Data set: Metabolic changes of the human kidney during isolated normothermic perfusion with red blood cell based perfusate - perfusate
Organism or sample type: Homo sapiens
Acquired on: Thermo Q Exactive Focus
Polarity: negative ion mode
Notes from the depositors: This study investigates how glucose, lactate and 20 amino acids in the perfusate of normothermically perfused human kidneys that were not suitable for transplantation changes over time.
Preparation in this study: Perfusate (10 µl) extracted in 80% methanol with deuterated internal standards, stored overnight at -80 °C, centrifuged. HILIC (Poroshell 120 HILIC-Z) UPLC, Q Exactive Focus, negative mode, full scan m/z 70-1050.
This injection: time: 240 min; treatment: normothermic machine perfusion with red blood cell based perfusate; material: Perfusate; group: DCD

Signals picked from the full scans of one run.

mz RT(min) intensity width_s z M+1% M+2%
446.027 11.91 1.1e5 4 - - -
791.328 11.91 7.5e4 3 - - -
374.907 11.92 6.1e4 8 - - -
302.836 11.92 7.0e4 10 - - -
186.930 11.92 6.9e4 4 - - -
140.986 11.92 5.0e4 7 - - -
162.893 11.93 1.5e5 12 - - -
348.816 11.93 9.2e4 8 - - -
975.298 11.93 7.3e4 4 - - -
111.000 11.93 6.9e4 26 - - -
312.900 11.93 5.6e4 6 - - -
118.999 11.93 5.0e4 10 - - -
165.951 11.94 1.2e5 24 - - -
378.912 11.94 8.6e4 6 - - -
206.943 11.94 6.2e4 2 - - -
554.844 11.95 6.3e4 3 - - -
452.843 11.95 4.7e4 3 - - -
270.908 11.95 1.0e5 9 - - -
446.873 11.95 5.2e4 3 - - -
235.923 11.96 8.8e4 3 - - -
171.103 11.96 8.8e4 6 - - -
96.960 11.96 6.7e4 5 - - -
111.009 11.96 1.0e5 28 - - -
283.899 11.96 5.1e4 3 - - -
966.786 11.97 7.3e4 2 - - -
196.914 11.97 2.3e5 15 - - -
119.069 11.97 5.4e4 10 - - -
172.901 11.98 1.3e5 27 - - -
193.911 11.98 1.2e5 15 - - -
160.893 11.98 8.5e4 4 - - -
366.044 11.98 4.3e4 4 - - -
156.895 11.98 1.6e5 6 - - -
350.749 11.98 1.5e5 6 - - -
85.029 11.98 9.5e4 23 - - -
173.743 11.98 9.4e4 3 - - -
294.999 11.98 7.7e4 9 - - -
313.355 11.98 7.6e4 10 - - -
436.884 11.98 6.2e4 4 - - -
117.056 11.98 4.5e4 5 - - -
974.274 11.98 4.5e4 2 - - -
